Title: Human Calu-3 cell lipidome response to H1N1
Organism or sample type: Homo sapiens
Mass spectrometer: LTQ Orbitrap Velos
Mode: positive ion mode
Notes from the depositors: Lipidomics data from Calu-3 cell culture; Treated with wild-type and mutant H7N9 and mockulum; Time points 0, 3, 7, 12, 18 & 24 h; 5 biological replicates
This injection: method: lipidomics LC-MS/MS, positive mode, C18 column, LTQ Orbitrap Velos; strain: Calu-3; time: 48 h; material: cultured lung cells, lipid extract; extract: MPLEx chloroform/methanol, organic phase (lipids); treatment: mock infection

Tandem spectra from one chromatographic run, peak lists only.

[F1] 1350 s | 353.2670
# m/z|height
109.118|41
111.113|13
123.061|57
127.146|11
151.176|55
165.170|31
179.160|34
191.188|28
193.237|62
233.291|12
247.263|18
265.308|16
293.327|15
307.314|13
309.296|17
317.355|65
335.281|100
336.279|12

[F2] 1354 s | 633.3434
# m/z|height
265.294|66
275.165|38
293.194|66
317.171|19
323.370|21
333.012|19
340.006|20
415.191|24
459.271|18
477.398|24
545.263|26
548.239|100
550.355|28
559.541|88
573.362|25
592.972|22
615.697|61
616.543|22

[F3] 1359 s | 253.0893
# m/z|height
111.107|3
123.159|8
151.133|8
155.173|3
165.124|4
169.060|7
174.964|13
176.989|9
191.203|3
193.081|28
195.007|37
196.151|5
197.128|7
207.161|9
210.169|5
211.052|56
217.171|16
235.077|100

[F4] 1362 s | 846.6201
# m/z|height
184.071|18
465.297|29
475.310|16
544.338|20
591.336|11
639.650|15
660.998|13
661.683|100
743.361|12
759.487|11
761.412|20
787.595|19
790.607|13
802.465|14
804.377|24
828.716|29
829.638|19
838.235|20

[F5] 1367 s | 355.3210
# m/z|height
127.087|8
153.074|4
237.153|5
242.189|5
255.257|11
257.186|6
263.204|5
266.980|100
268.028|14
281.275|5
283.335|4
284.984|10
295.184|66
299.256|10
319.205|5
320.309|6
337.323|50
338.410|6

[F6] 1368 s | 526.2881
# m/z|height
104.107|5
133.086|3
167.980|22
184.073|10
185.077|3
465.234|91
470.121|7
483.247|3
526.288|100

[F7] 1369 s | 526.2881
# m/z|height
465.232|100
470.138|4
508.389|20
509.430|10
517.861|3

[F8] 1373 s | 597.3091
# m/z|height
219.126|30
339.232|21
369.207|19
379.370|26
382.345|29
448.040|28
455.349|32
458.266|20
465.184|40
536.804|31
537.444|46
541.400|38
551.472|42
552.788|38
553.857|42
554.966|31
579.538|100
580.385|83

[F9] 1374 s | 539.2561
# m/z|height
130.984|3
159.001|38
174.934|11
231.000|31
253.060|17
483.201|100

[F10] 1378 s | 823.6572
# m/z|height
104.106|3
116.852|3
130.148|4
184.073|22
387.845|4
425.285|3
505.523|4
603.974|5
624.062|4
683.985|4
725.529|12
823.656|100

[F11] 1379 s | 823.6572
# m/z|height
184.121|17
399.288|12
425.271|15
566.361|15
599.088|12
606.396|12
634.241|20
677.250|17
692.004|13
725.678|100
764.664|36
779.661|15
780.303|14
787.595|15
805.602|46
807.693|29
814.604|16
817.980|29

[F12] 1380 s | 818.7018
# m/z|height
184.044|11
185.048|9
473.425|9
481.807|9
527.033|10
543.537|9
573.264|11
615.860|10
633.694|100
698.689|11
720.707|15
731.648|50
758.129|31
759.531|26
776.001|19
796.874|15
800.594|53
801.767|85

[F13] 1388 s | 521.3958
# m/z|height
167.026|9
207.065|11
283.307|17
295.138|10
309.290|19
313.107|18
327.096|30
401.205|15
415.149|9
425.188|11
445.456|8
461.182|77
462.108|15
463.387|16
485.510|12
503.351|100
504.319|82
513.006|10

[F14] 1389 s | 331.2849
# m/z|height
195.177|4
203.215|7
252.972|19
255.058|11
257.300|4
261.181|8
271.239|8
272.134|4
273.144|7
275.250|3
285.284|10
289.244|3
313.312|100

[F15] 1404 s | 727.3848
# m/z|height
563.027|3
666.920|14
667.620|17
669.279|100
683.376|3
708.523|4
709.528|11
710.595|4

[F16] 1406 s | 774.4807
# m/z|height
184.043|100
420.211|5
504.404|3
509.322|4
547.381|3
586.504|3
589.490|7
631.371|5
679.343|4
702.277|3
714.966|3
716.473|11
718.495|4
731.482|9
737.467|6
747.057|4
756.715|17
757.688|6

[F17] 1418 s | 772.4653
# m/z|height
184.131|100
378.854|6
458.425|8
493.187|6
506.354|11
508.452|6
516.396|8
536.370|9
565.660|8
675.493|8
712.802|9
713.638|21
714.561|12
728.985|11
729.689|10
740.376|6
754.411|43
755.677|15

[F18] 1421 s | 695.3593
# m/z|height
272.876|17
438.202|18
439.212|23
492.778|18
554.634|22
571.505|36
589.362|23
597.487|39
610.202|30
621.469|28
634.326|36
636.849|42
651.434|22
663.370|30
676.626|31
677.500|100
678.414|38
686.455|28

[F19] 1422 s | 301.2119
# m/z|height
133.061|7
153.040|6
217.112|9
219.171|4
228.015|5
231.275|5
233.067|4
241.139|9
243.136|14
255.185|26
257.074|7
259.147|5
260.031|4
271.208|8
283.213|100
284.308|10

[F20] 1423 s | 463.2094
# m/z|height
207.086|3
235.198|4
343.116|6
400.412|4
403.353|4
407.275|6
432.418|5
443.293|6
444.401|3
445.341|26
446.242|13
459.166|5
460.296|11
461.187|100

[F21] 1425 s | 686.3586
# m/z|height
340.852|12
356.224|9
357.102|11
429.101|50
430.290|37
431.077|100
496.291|20
565.638|13
625.506|12
626.510|17
627.463|32
630.415|13
642.232|9
643.444|8
650.519|10
667.668|11
668.521|28
669.392|10

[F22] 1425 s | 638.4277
# m/z|height
92.963|4
184.073|5
185.121|4
200.137|3
215.232|4
240.194|4
270.191|4
301.211|15
315.217|4
350.074|4
380.316|19
393.084|5
526.185|10
527.186|34
582.246|19
583.248|100

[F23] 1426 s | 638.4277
# m/z|height
301.188|6
311.286|4
380.404|7
383.348|4
439.498|7
526.298|4
579.555|3
582.350|35
583.273|100
621.385|12
622.270|4

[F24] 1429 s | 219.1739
# m/z|height
88.089|7
121.046|15
149.042|16
150.893|8
159.077|16
175.015|30
177.140|27
201.109|61
202.159|27
203.199|100

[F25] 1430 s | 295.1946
# m/z|height
123.128|9
125.112|6
140.090|4
151.146|6
167.075|5
175.165|4
179.101|6
181.109|6
207.138|14
217.087|8
221.174|8
235.143|5
249.962|4
251.000|11
252.257|7
259.189|6
263.188|13
277.162|100

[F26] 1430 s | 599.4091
# m/z|height
133.086|3
219.174|77
220.177|100
221.180|35
326.158|3
343.150|12
344.151|11
425.324|6
452.340|4

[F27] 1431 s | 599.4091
# m/z|height
219.125|81
220.115|100
221.119|35
452.491|4
525.312|8
526.359|3
541.371|4
563.254|3
581.419|15
582.341|46
590.818|6

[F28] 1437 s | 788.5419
# m/z|height
183.978|21
297.245|4
357.418|3
532.164|4
603.568|9
729.576|4
770.675|20
771.597|100
772.257|5
779.771|4

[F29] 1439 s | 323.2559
# m/z|height
91.055|3
95.061|2
95.086|3
98.984|6
121.103|3
121.907|2
123.117|4
124.942|2
137.133|3
140.895|2
141.920|2
185.912|2
263.018|3
281.143|2
305.191|3
305.299|3
323.256|100

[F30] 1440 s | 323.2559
# m/z|height
109.076|22
166.954|26
173.167|14
210.941|10
242.289|17
246.036|37
261.175|42
263.101|47
305.314|49
306.359|15
312.222|12
317.108|14
319.125|14
321.198|100

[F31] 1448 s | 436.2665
# m/z|height
122.980|9
138.999|37
140.991|13
162.009|4
164.007|91
165.002|26
178.027|4
180.026|100
181.033|50

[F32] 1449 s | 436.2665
# m/z|height
138.902|17
163.911|31
177.940|4
179.048|5
179.943|100
180.906|12
322.923|8
324.909|8
376.243|3
377.246|4
378.173|4
418.247|6
419.328|4

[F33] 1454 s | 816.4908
# m/z|height
184.038|35
353.337|10
460.036|15
481.193|9
557.133|8
598.595|10
631.607|48
654.789|8
663.665|8
718.578|20
754.833|12
757.647|61
758.686|17
773.806|10
777.691|11
780.490|13
798.590|100
799.519|14

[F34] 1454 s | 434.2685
# m/z|height
98.984|100
120.982|4
137.001|4
138.993|7
162.009|9
163.003|3
178.028|10
179.037|4
179.996|3
183.042|4
208.953|4
210.950|14
212.946|4
229.002|4

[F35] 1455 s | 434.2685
# m/z|height
178.012|4
178.955|3
210.928|11
229.038|8
320.952|36
322.868|100
324.981|26
375.195|4
376.275|6
377.199|4
379.191|5
393.261|10
417.330|12

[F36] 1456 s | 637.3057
# m/z|height
184.073|3
337.023|8
393.086|17
469.117|5
525.179|42
581.242|100
637.303|11

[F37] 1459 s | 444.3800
# m/z|height
166.994|12
207.122|17
230.070|15
257.221|16
288.144|18
311.236|60
338.926|10
341.225|15
359.284|20
384.192|17
385.144|10
386.102|21
401.413|15
402.113|12
403.104|16
426.403|100
427.378|60
432.114|14

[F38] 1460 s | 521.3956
# m/z|height
101.057|4
117.070|9
134.127|4
142.937|4
146.842|4
179.079|6
221.992|29
222.976|76
223.978|20
247.972|13
265.001|75
309.279|41
310.282|100
333.897|6
389.152|5
431.044|5
461.205|16
462.205|10

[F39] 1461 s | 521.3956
# m/z|height
309.385|3
310.302|5
461.205|37
462.156|12
463.272|3
503.427|19
504.387|100
505.000|7

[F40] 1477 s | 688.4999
# m/z|height
327.285|21
397.320|19
431.099|26
432.096|33
433.004|32
503.373|56
548.031|23
567.145|20
603.338|25
628.507|44
629.492|58
630.618|22
632.298|27
633.399|46
652.194|17
653.497|22
670.301|68
671.560|100

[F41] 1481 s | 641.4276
# m/z|height
219.114|16
313.181|13
355.067|9
368.228|10
453.403|13
455.413|15
551.161|9
556.223|10
567.346|22
581.432|12
583.427|20
584.392|26
585.373|44
592.262|9
597.280|17
598.233|17
613.758|11
623.393|100

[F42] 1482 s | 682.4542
# m/z|height
335.252|24
427.288|44
497.515|25
510.342|30
551.244|26
569.302|25
588.424|39
597.232|56
622.389|84
623.540|31
624.603|78
626.290|34
637.530|63
644.218|25
664.422|100
665.540|90
667.713|28
673.594|56

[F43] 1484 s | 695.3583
# m/z|height
160.991|8
184.073|59
211.094|15
220.952|7
295.043|6
317.968|7
353.185|9
372.401|7
413.312|43
414.089|7
505.351|10
506.353|37
581.276|27
637.340|100
654.991|8

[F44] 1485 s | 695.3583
# m/z|height
413.336|7
505.451|4
506.468|9
533.391|4
572.348|3
610.297|5
635.253|4
637.375|100
676.544|3
677.562|7

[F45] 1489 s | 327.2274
# m/z|height
137.127|5
221.095|5
223.108|6
250.952|100
267.055|17
271.287|19
285.240|11
299.186|8
309.173|40

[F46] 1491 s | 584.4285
# m/z|height
183.991|8
219.226|29
220.061|21
229.105|8
283.291|12
311.249|29
371.248|42
507.404|10
510.359|8
523.659|8
524.282|16
525.390|24
526.280|26
528.279|9
548.394|9
565.691|10
566.396|41
567.423|100

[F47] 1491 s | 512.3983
# m/z|height
104.107|100
105.110|33
106.111|5
125.000|4
184.073|16
185.076|6
186.077|4
451.246|4
512.397|58

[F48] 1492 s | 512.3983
# m/z|height
105.121|40
106.101|12
257.210|8
327.258|20
367.229|7
400.160|10
426.753|7
427.361|9
449.652|7
450.378|14
451.273|100
452.237|27
453.195|8
454.140|14
456.445|8
476.267|8
494.373|56
495.445|66

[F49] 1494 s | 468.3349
# m/z|height
294.315|55
295.319|37
296.322|100
312.326|18
313.329|14
314.332|43
393.295|5
394.298|16
450.324|30
468.335|24

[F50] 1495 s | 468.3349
# m/z|height
312.340|7
313.341|8
314.345|16
425.363|4
448.387|4
449.475|13
450.377|100
451.433|3

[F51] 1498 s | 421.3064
# m/z|height
155.031|10
251.229|5
275.225|5
277.020|6
309.288|6
321.115|9
341.139|7
347.271|5
361.103|58
363.209|14
365.438|5
367.437|5
377.192|15
379.358|11
385.255|25
403.341|100
404.316|28
405.066|5

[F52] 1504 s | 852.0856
# m/z|height
422.120|6
567.230|8
569.316|7
637.958|6
646.641|9
667.653|12
749.559|12
753.645|13
754.659|7
764.702|9
765.602|7
792.566|13
793.698|47
816.571|6
829.293|7
830.269|9
833.757|9
835.042|100

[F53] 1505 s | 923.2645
# m/z|height
477.065|33
493.096|100
511.106|9
923.262|41

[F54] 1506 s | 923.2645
# m/z|height
477.086|12
493.078|100

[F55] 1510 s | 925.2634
# m/z|height
477.065|3
478.068|4
479.063|35
493.096|7
494.100|10
495.095|100
513.105|9
925.262|50

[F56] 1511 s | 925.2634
# m/z|height
477.068|3
478.171|3
479.075|11
493.126|24
494.126|27
495.138|100
496.149|3

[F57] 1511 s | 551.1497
# m/z|height
120.982|6
138.993|17
184.073|4
299.021|7
373.110|4
437.033|4
477.065|37
493.096|89
511.106|10
551.149|100

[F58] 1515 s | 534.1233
# m/z|height
104.107|22
105.110|3
184.073|4
299.026|7
304.939|5
315.056|9
333.033|5
333.065|6
383.082|3
415.143|3
437.033|8
473.299|4
474.303|35
475.305|9
477.065|95
493.096|100
495.075|7
511.105|4

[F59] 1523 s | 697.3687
# m/z|height
599.482|9
637.348|100
638.300|6
639.427|5
654.196|4
679.468|5

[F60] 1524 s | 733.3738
# m/z|height
183.997|100
185.080|3
547.355|6
560.870|5
635.554|3
648.267|4
673.009|8
675.009|5
676.924|5
714.641|18
715.684|12
724.146|4

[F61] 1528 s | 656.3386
# m/z|height
196.030|16
230.187|15
279.183|15
313.093|12
353.212|11
372.976|12
512.368|14
571.365|18
594.984|11
596.359|25
597.199|18
600.210|17
601.023|13
612.281|15
613.583|31
624.680|39
638.422|67
639.445|100

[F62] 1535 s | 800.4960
# m/z|height
184.021|100
528.526|8
530.427|15
532.329|12
582.267|12
589.524|15
593.663|50
616.194|8
715.255|19
716.121|8
740.627|16
741.538|48
742.581|24
744.380|11
768.538|14
769.163|12
782.557|55
783.445|14

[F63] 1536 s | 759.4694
# m/z|height
183.992|29
217.144|8
219.118|18
281.086|4
468.231|25
503.182|4
504.147|5
524.277|100
574.206|3
605.606|8
630.174|68
686.378|18
741.448|5
742.550|10

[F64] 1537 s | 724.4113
# m/z|height
184.070|24
468.235|20
484.293|27
502.729|20
533.339|67
581.352|19
625.527|74
626.584|78
639.318|40
642.241|33
663.937|66
664.892|39
666.516|30
680.285|19
705.759|56
706.722|100
707.552|55
715.664|22

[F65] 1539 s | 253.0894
# m/z|height
123.153|5
125.155|5
139.156|3
155.122|3
165.086|6
168.985|4
175.085|11
176.940|9
191.190|4
192.906|38
195.070|55
196.221|5
207.199|12
209.199|7
210.984|73
217.211|17
235.171|100

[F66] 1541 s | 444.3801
# m/z|height
311.231|100
312.027|6
337.219|3
354.306|5
358.908|5
366.135|3
384.268|12
386.388|5
388.237|7
395.289|4
401.955|7
404.123|3
426.440|18
427.347|19
428.248|5

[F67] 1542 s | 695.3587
# m/z|height
184.112|46
437.219|22
438.257|38
439.441|22
506.467|38
532.423|26
549.564|40
577.415|29
597.399|80
598.125|25
631.952|28
635.441|73
637.346|100
648.448|43
651.287|26
652.536|34
676.707|77
677.655|38

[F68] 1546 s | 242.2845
# m/z|height
85.099|6
130.143|4
139.097|7
143.066|3
164.064|6
168.994|5
171.194|3
182.087|16
183.078|10
184.103|16
200.142|17
200.939|3
206.188|5
224.192|97
225.158|100

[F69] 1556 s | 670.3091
# m/z|height
414.204|23
429.155|17
483.706|18
508.341|18
585.199|39
610.715|37
612.226|25
613.379|27
614.411|72
626.380|28
638.459|36
639.977|20
648.802|28
650.261|21
651.614|22
652.561|59
653.342|100
664.239|25

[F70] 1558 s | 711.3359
# m/z|height
311.077|9
369.094|10
406.194|10
582.385|16
590.864|9
591.650|10
626.065|19
635.406|9
648.149|9
651.237|16
652.531|18
653.386|100
675.383|10
685.096|11
692.816|19
693.563|36
694.836|10
701.522|12

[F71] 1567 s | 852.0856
# m/z|height
483.451|17
568.452|8
645.968|11
664.895|10
667.639|19
753.663|43
754.667|10
764.362|30
765.428|37
766.740|11
767.382|12
776.506|17
791.622|24
792.617|61
793.631|100
815.463|11
833.595|37
834.860|79

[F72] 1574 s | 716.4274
# m/z|height
184.027|5
191.175|11
207.065|69
285.135|9
410.292|100
508.566|12
509.274|22
510.106|47
511.133|28
548.240|39
604.409|23
631.196|10
656.493|13
657.398|25
660.470|70
697.870|7
698.567|15
699.522|14

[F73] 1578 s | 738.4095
# m/z|height
135.080|7
149.096|4
191.143|22
213.125|68
340.127|4
530.262|4
548.272|100
549.276|5
738.409|90

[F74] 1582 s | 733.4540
# m/z|height
183.994|100
185.046|9
547.389|4
604.438|4
635.655|3
673.422|4
677.443|5
689.300|7
696.958|3
698.518|4
701.443|4
715.385|24
716.577|16
